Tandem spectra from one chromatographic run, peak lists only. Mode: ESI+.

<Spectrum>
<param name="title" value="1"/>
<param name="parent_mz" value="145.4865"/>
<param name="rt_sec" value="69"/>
<mz_array>97.959 102.969 104.029 112.991 124.973 133.978 134.966 140.107 142.983</mz_array>
<intensity_array>308 212 209 171 168 999 193 88 958</intensity_array>
</Spectrum>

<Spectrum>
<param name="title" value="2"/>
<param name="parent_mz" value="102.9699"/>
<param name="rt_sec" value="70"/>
<mz_array>84.961 97.025 97.764 99.532 102.969</mz_array>
<intensity_array>999 184 46 246 608</intensity_array>
</Spectrum>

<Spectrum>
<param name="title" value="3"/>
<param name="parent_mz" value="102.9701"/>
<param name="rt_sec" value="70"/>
<mz_array>80.018 84.959 85.962 88.025 91.026 97.025 101.028 102.970</mz_array>
<intensity_array>84 999 104 190 106 96 95 344</intensity_array>
</Spectrum>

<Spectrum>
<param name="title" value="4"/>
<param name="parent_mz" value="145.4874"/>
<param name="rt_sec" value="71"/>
<mz_array>84.959 104.907 106.962 110.980 116.964 120.987 121.022 126.052 126.997 128.020 128.072 133.977</mz_array>
<intensity_array>220 212 373 231 369 395 276 418 328 690 313 999</intensity_array>
</Spectrum>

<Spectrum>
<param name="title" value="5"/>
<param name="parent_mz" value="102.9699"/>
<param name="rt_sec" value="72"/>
<mz_array>84.960 88.019 91.122 97.029 100.034 102.967</mz_array>
<intensity_array>999 237 37 173 440 320</intensity_array>
</Spectrum>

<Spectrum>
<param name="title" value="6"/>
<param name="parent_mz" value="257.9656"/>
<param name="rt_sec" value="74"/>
<mz_array>157.073 171.038 191.058 198.896 219.059 221.925 231.054 234.950 235.051 235.090 238.995 239.149 240.153 245.931 252.962</mz_array>
<intensity_array>277 247 384 437 631 239 254 486 205 327 213 999 695 281 706</intensity_array>
</Spectrum>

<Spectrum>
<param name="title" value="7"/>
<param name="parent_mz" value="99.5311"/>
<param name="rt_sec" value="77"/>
<mz_array>79.020 83.048 88.025 91.037 96.968</mz_array>
<intensity_array>308 95 999 109 308</intensity_array>
</Spectrum>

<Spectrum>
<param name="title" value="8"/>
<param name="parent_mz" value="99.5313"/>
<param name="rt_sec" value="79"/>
<mz_array>81.371 88.012 90.525 97.027 99.530</mz_array>
<intensity_array>58 153 182 192 999</intensity_array>
</Spectrum>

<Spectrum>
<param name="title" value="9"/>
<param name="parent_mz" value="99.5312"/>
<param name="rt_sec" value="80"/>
<mz_array>78.539 79.017 79.518 87.012 88.024 90.529 99.531</mz_array>
<intensity_array>222 807 51 128 401 572 999</intensity_array>
</Spectrum>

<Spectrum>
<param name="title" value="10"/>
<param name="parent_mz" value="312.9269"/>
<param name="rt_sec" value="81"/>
<mz_array>116.069 143.890 164.987 204.910 217.066 219.078 223.941 225.160 239.862 240.917 245.873 247.058 268.859 270.913 275.879 276.908 277.908 278.901 279.961 281.900 284.975 290.891 294.920 295.226 297.067 300.929 311.137 312.932</mz_array>
<intensity_array>36 183 139 143 88 127 142 34 117 122 116 137 119 78 156 378 109 88 143 108 108 150 572 72 93 170 117 999</intensity_array>
</Spectrum>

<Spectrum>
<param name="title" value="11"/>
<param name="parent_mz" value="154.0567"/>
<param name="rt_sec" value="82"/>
<mz_array>101.026 106.991 124.973 125.001 132.044 135.033 141.048 149.039 154.057</mz_array>
<intensity_array>42 78 55 94 193 16 61 32 999</intensity_array>
</Spectrum>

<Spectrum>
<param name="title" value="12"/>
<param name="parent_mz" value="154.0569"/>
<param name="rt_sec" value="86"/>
<mz_array>98.974 106.992 107.061 110.027 113.961 119.001 119.040 125.010 131.001 132.043 133.983 134.060 141.047 143.000 145.988 154.058</mz_array>
<intensity_array>31 37 23 40 24 31 39 30 63 157 46 56 92 29 49 999</intensity_array>
</Spectrum>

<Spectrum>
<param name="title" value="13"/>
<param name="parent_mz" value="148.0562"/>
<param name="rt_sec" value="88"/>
<mz_array>77.038 84.961 88.954 97.991 102.969 105.038 107.966 110.959 118.999 120.980 130.007 139.052 139.124 142.088 144.984 145.013 148.056</mz_array>
<intensity_array>241 400 205 176 297 273 239 193 142 372 663 999 195 249 355 278 661</intensity_array>
</Spectrum>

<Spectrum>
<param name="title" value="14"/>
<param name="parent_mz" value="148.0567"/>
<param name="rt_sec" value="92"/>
<mz_array>84.959 95.026 120.020 120.981 128.000 130.012 135.976 138.987 139.052 148.057</mz_array>
<intensity_array>299 351 190 479 284 190 304 205 999 830</intensity_array>
</Spectrum>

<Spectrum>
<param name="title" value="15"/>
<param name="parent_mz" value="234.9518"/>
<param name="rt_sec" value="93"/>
<mz_array>133.018 133.092 145.016 151.029 181.037 191.058 193.997 198.931 199.936 200.948 201.003 207.031 207.052 209.074 212.930 212.966 216.936 218.098 219.058 220.114 223.050 225.058 234.951</mz_array>
<intensity_array>56 61 49 44 67 43 48 83 56 106 52 34 71 52 57 52 101 20 57 43 43 14 999</intensity_array>
</Spectrum>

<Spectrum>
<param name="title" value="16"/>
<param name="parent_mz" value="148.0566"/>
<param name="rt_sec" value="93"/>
<mz_array>84.961 95.023 104.029 130.008 135.973 138.995 139.050 140.045</mz_array>
<intensity_array>225 72 557 406 323 147 999 33</intensity_array>
</Spectrum>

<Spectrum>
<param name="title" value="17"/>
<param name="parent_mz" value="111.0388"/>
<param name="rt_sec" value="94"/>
<mz_array>82.022 88.004 88.027 100.033 100.078 102.112 111.041</mz_array>
<intensity_array>921 829 132 697 201 232 999</intensity_array>
</Spectrum>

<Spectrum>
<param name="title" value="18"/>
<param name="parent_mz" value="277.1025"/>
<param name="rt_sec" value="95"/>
<mz_array>189.080 191.097 194.910 203.915 208.928 212.892 212.924 216.946 216.964 232.141 233.068 234.919 234.950 237.063 238.126 242.923 248.941 251.982 252.928 252.963 257.972 258.967 260.936 261.925 265.920 266.954 269.913 277.104</mz_array>
<intensity_array>109 83 125 57 101 79 60 42 55 87 68 103 319 68 78 163 456 70 47 55 54 80 125 78 101 239 99 999</intensity_array>
</Spectrum>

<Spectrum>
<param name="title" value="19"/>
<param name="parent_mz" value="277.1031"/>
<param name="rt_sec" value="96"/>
<mz_array>178.933 194.909 198.957 204.913 207.035 208.899 216.923 219.020 219.055 230.930 231.036 234.948 236.906 237.054 248.939 249.101 251.922 252.960 254.073 254.954 257.971 259.972 261.106 266.944 269.920 272.962 277.105</mz_array>
<intensity_array>32 121 60 26 109 77 51 76 69 169 15 152 91 123 221 74 70 140 76 62 65 70 67 164 76 56 999</intensity_array>
</Spectrum>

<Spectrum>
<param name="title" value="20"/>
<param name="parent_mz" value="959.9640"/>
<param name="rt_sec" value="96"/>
<mz_array>157.084 337.102 534.420 537.811 583.127 806.693 823.160 842.644 876.978 903.125 957.987 959.965</mz_array>
<intensity_array>88 200 251 56 158 155 195 61 104 211 419 999</intensity_array>
</Spectrum>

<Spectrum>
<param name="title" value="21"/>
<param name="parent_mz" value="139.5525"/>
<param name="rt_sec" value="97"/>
<mz_array>84.961 102.969 103.973 104.033 112.964 117.038 120.980 121.983 122.990 126.045 127.013 131.034</mz_array>
<intensity_array>795 880 52 74 42 117 999 54 54 55 68 78</intensity_array>
</Spectrum>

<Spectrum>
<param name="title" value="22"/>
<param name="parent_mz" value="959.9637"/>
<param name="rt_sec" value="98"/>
<mz_array>227.922 433.874 482.838 599.260 668.004 725.218 774.627 794.673 824.688 846.703 873.712 886.657 899.392 955.796 958.013 958.056 959.971</mz_array>
<intensity_array>154 30 201 288 45 169 114 144 27 265 139 253 255 40 335 154 999</intensity_array>
</Spectrum>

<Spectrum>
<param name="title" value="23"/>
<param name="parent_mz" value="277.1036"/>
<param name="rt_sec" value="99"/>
<mz_array>95.091 176.900 185.901 207.055 212.919 216.940 217.976 219.015 230.940 233.105 233.903 234.952 239.931 241.872 248.943 249.946 250.939 252.086 252.959 252.983 253.959 257.937 257.969 260.914 260.981 266.953 269.916 277.106</mz_array>
<intensity_array>63 43 55 46 38 90 65 40 59 38 61 181 63 49 108 90 61 37 52 55 38 62 67 50 39 182 72 999</intensity_array>
</Spectrum>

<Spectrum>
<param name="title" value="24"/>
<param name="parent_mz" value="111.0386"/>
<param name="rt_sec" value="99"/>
<mz_array>74.988 88.025 89.029 99.016</mz_array>
<intensity_array>641 999 572 603</intensity_array>
</Spectrum>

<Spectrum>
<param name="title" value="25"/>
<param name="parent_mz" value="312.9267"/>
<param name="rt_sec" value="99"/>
<mz_array>149.020 243.860 258.891 259.896 263.886 273.891 276.911 279.012 283.173 294.918 296.917 297.903 302.906 308.905 311.146 311.195</mz_array>
<intensity_array>124 218 484 378 250 133 547 83 173 999 144 162 124 160 122 234</intensity_array>
</Spectrum>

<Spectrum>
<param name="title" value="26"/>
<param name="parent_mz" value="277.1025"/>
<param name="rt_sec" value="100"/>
<mz_array>145.016 189.041 194.908 198.927 199.942 204.880 208.074 213.004 216.937 216.980 230.927 233.032 233.930 234.918 234.950 236.960 248.939 249.942 251.129 252.963 253.969 257.136 257.944 257.969 266.952 268.949 275.102 277.105</mz_array>
<intensity_array>40 55 110 47 51 61 38 75 46 47 122 41 46 52 272 46 168 60 55 110 46 51 42 74 68 90 41 999</intensity_array>
</Spectrum>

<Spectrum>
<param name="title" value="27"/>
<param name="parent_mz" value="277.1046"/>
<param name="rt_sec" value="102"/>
<mz_array>165.027 180.921 185.904 198.930 212.917 216.946 217.943 218.957 230.934 233.072 234.951 239.871 244.954 248.942 251.091 252.963 253.130 253.968 254.980 257.964 260.911 260.983 266.954 267.074 273.139 275.162 275.277 277.105</mz_array>
<intensity_array>65 50 124 179 86 72 48 38 102 62 634 62 81 205 82 303 36 73 80 73 96 105 291 49 47 43 70 999</intensity_array>
</Spectrum>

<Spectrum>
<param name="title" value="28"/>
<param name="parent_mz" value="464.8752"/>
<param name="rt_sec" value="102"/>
<mz_array>235.910 254.875 263.879 275.869 297.837 308.109 314.860 316.852 339.908 356.809 367.156 368.880 371.347 386.891 389.837 392.838 393.855 394.832 406.825 410.843 411.870 427.814 428.848 429.165 446.861 447.867 452.858 464.879</mz_array>
<intensity_array>180 134 114 123 124 154 146 126 124 226 113 260 109 148 117 325 127 170 179 180 173 127 324 121 487 324 131 999</intensity_array>
</Spectrum>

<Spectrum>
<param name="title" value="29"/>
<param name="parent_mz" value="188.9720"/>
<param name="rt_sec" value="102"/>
<mz_array>84.962 125.988 138.038 143.997 152.952 153.954 162.009 165.998 166.990 170.965 180.017 188.972</mz_array>
<intensity_array>508 251 42 98 108 127 999 65 228 264 160 445</intensity_array>
</Spectrum>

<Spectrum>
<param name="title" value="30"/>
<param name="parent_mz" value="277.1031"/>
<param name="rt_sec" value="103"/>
<mz_array>159.091 189.044 191.059 194.909 195.940 200.959 216.973 217.953 228.921 230.927 231.928 234.952 235.943 238.929 240.880 248.937 248.968 250.939 251.081 251.902 252.961 253.719 254.956 258.935 265.199 266.953 275.159 277.106</mz_array>
<intensity_array>58 55 66 183 69 70 51 61 50 124 68 331 58 77 49 240 55 83 55 84 314 69 45 38 55 158 69 999</intensity_array>
</Spectrum>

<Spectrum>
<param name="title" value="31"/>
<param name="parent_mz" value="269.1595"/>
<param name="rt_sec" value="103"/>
<mz_array>87.042 101.059 133.085 145.084 185.997 190.004 193.910 198.920 198.932 211.934 234.951 239.141 241.061 244.014 246.110 247.030 248.935 250.936 250.997 251.124 251.914 251.936 252.966 253.115 261.906 266.955 269.159</mz_array>
<intensity_array>26 189 144 202 31 174 136 130 124 127 758 338 112 99 98 122 166 234 98 98 70 137 652 63 31 110 999</intensity_array>
</Spectrum>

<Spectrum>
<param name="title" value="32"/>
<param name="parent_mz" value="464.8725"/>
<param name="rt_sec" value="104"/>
<mz_array>216.903 292.044 296.844 314.854 314.897 319.927 330.903 332.877 350.885 356.812 367.150 368.883 374.822 375.821 376.826 386.902 392.832 392.913 407.871 410.835 411.843 412.864 426.954 428.856 429.844 437.855 446.863 464.876</mz_array>
<intensity_array>274 184 274 297 169 145 300 157 182 154 176 667 563 145 162 154 362 189 219 404 200 346 141 999 293 139 923 951</intensity_array>
</Spectrum>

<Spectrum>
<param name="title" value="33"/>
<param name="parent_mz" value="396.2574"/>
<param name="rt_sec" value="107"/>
<mz_array>149.014 158.117 184.935 220.939 235.044 239.156 242.941 251.912 266.830 267.846 291.872 294.918 302.900 308.130 310.910 323.088 329.172 330.894 351.132 351.203 355.848 363.179 366.879 370.907 378.890</mz_array>
<intensity_array>181 999 225 135 119 943 187 219 137 270 269 162 208 162 204 144 146 221 319 156 179 123 46 142 142</intensity_array>
</Spectrum>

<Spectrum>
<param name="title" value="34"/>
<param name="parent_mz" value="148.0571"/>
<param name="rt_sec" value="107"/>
<mz_array>87.044 96.040 102.972 113.039 114.044 117.036 124.998 126.042 134.031 135.839 137.012 138.989 139.051 139.141 140.054 144.993 148.057</mz_array>
<intensity_array>61 35 68 80 96 42 45 58 72 34 86 47 999 57 57 41 423</intensity_array>
</Spectrum>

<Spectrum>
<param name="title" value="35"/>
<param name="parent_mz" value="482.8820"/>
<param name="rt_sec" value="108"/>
<mz_array>157.086 158.088 310.860 314.861 315.844 316.870 345.224 357.837 368.886 370.890 374.826 387.851 392.840 403.854 410.870 412.793 416.841 428.859 429.843 430.836 442.846 444.818 446.856 448.867 458.824 462.829 464.877 482.889</mz_array>
<intensity_array>409 286 318 297 286 265 265 405 412 664 880 283 664 255 314 245 293 594 272 321 307 286 912 293 321 454 905 999</intensity_array>
</Spectrum>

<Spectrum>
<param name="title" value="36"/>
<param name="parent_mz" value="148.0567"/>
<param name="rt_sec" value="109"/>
<mz_array>84.961 101.997 102.975 106.942 113.999 126.044 129.975 130.007 138.992 139.053 143.984 148.056</mz_array>
<intensity_array>217 70 80 72 53 222 46 164 88 999 79 637</intensity_array>
</Spectrum>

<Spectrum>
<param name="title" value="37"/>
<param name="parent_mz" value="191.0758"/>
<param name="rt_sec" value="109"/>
<mz_array>84.960 125.989 127.049 128.042 130.990 137.013 138.043 143.994 145.017 155.003 160.054 161.088 162.006 163.147 172.065 174.975 188.973 191.075</mz_array>
<intensity_array>46 149 69 92 50 66 131 168 101 64 97 20 248 18 16 40 54 999</intensity_array>
</Spectrum>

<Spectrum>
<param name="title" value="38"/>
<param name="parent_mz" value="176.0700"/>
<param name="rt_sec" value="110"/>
<mz_array>117.962 120.952 138.952 140.971 154.057 156.970 157.975 158.008 158.972 176.071</mz_array>
<intensity_array>35 27 41 38 95 72 80 38 38 999</intensity_array>
</Spectrum>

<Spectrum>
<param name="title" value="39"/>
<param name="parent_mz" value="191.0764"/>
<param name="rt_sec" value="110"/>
<mz_array>84.958 125.987 128.019 131.006 132.950 141.048 143.997 145.004 148.115 160.069 162.012 164.005 166.990 167.201 169.062 174.992 178.936 180.014 191.075</mz_array>
<intensity_array>52 160 57 50 59 89 240 56 27 70 211 60 43 29 99 45 60 19 999</intensity_array>
</Spectrum>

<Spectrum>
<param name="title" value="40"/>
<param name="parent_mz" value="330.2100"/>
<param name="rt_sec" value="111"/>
<mz_array>89.062 101.060 133.082 163.128 225.128 232.086 237.051 251.160 260.897 270.895 276.905 277.915 285.093 287.901 294.181 294.918 301.165 303.185 305.875 305.955 311.905 312.893 312.929 313.187 313.230 314.126 314.187 320.890</mz_array>
<intensity_array>175 154 147 171 180 130 123 162 84 208 95 113 136 84 112 288 100 134 123 220 128 82 772 999 82 143 404 130</intensity_array>
</Spectrum>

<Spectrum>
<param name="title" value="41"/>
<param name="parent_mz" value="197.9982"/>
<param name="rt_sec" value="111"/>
<mz_array>84.957 111.079 151.146 156.959 156.973 174.970 175.966 185.981 192.981 194.010 198.000</mz_array>
<intensity_array>99 107 125 125 188 235 28 107 404 34 999</intensity_array>
</Spectrum>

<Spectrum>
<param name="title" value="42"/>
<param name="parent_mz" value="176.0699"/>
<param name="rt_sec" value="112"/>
<mz_array>99.985 110.032 113.038 120.956 122.017 125.001 129.024 132.042 139.965 141.039 148.022 154.057 155.061 156.974 159.110 161.006 166.024 176.069</mz_array>
<intensity_array>24 18 29 24 26 53 18 85 23 28 15 324 30 132 21 25 19 999</intensity_array>
</Spectrum>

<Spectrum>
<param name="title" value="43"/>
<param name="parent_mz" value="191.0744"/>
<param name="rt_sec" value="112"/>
<mz_array>84.957 112.992 123.035 126.989 132.901 138.046 143.991 145.053 146.050 160.058 162.008 162.043 169.060 174.976 175.024 175.102 180.017 183.032 191.076</mz_array>
<intensity_array>111 95 215 73 118 172 286 230 177 264 464 133 157 211 128 141 140 36 999</intensity_array>
</Spectrum>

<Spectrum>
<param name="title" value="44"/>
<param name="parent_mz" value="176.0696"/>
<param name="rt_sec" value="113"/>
<mz_array>106.990 119.036 123.037 132.045 137.015 138.948 142.985 145.052 154.058 156.975 158.000 158.967 163.036 176.069</mz_array>
<intensity_array>8 15 13 59 14 12 14 13 134 25 17 21 13 999</intensity_array>
</Spectrum>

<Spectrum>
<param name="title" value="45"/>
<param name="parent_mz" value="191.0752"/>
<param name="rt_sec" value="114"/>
<mz_array>84.960 116.002 116.030 117.929 125.036 135.987 138.043 142.057 143.995 147.047 149.040 155.076 157.001 157.085 160.053 162.008 174.971 175.164 191.075</mz_array>
<intensity_array>13 60 83 50 96 62 204 68 108 62 54 72 54 89 95 176 62 20 999</intensity_array>
</Spectrum>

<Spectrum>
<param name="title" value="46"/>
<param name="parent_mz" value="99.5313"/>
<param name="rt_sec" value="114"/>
<mz_array>88.024 88.258 88.719 90.520 97.028 99.529</mz_array>
<intensity_array>394 78 139 52 999 721</intensity_array>
</Spectrum>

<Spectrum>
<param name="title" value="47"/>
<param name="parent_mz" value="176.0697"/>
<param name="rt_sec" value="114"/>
<mz_array>112.989 122.995 124.994 131.003 132.043 133.979 138.966 139.050 140.959 141.011 141.048 145.053 154.059 156.979 157.054 157.999 158.019 158.120 158.964 159.971 166.058 174.042 176.070</mz_array>
<intensity_array>9 11 13 30 17 7 18 16 10 11 29 20 171 12 18 26 11 10 10 13 37 13 999</intensity_array>
</Spectrum>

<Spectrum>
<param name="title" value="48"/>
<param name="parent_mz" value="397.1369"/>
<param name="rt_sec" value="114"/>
<mz_array>219.052 263.083 307.109 308.107 351.134 352.137</mz_array>
<intensity_array>71 87 143 37 999 166</intensity_array>
</Spectrum>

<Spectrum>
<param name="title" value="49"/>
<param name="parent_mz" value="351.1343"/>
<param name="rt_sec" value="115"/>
<mz_array>130.051 144.079 153.064 175.030 194.093 230.089 241.949 243.864 250.914 260.913 263.085 264.072 270.206 271.927 273.063 276.019 291.911 294.919 295.059 296.081 296.881 300.914 307.109 308.912 328.895 331.119 349.177 351.138</mz_array>
<intensity_array>145 132 156 145 173 207 192 171 194 126 371 128 152 261 152 124 137 162 177 169 207 126 457 305 171 152 320 999</intensity_array>
</Spectrum>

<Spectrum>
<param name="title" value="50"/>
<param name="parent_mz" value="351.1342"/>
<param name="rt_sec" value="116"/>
<mz_array>95.084 197.001 215.016 218.123 234.862 237.062 255.049 257.149 263.080 270.105 274.997 278.856 281.082 297.873 307.101 320.884 324.915 326.874 329.891 332.100 332.119 332.923 336.878 337.903 349.146 349.195 349.268 351.136</mz_array>
<intensity_array>97 82 92 99 142 167 77 91 332 80 121 97 80 90 265 141 114 107 130 102 82 90 127 84 251 244 124 999</intensity_array>
</Spectrum>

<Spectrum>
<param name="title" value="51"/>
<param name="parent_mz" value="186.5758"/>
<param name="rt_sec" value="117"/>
<mz_array>111.083 115.975 122.018 132.909 140.109 157.062 166.063 166.985 173.968 175.073 181.975 184.070 184.961 185.029</mz_array>
<intensity_array>478 629 161 590 312 502 999 517 482 468 127 639 721 443</intensity_array>
</Spectrum>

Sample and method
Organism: Homo sapiens
Instrument: maXis
Sample: extract: ethanol-water 1:1; clinical group: healthy; material: facial skin swab; method: C18 reverse phase, ESI positive, maXis
Dataset: Shiseido skin samples
Keywords: skin, beauty products
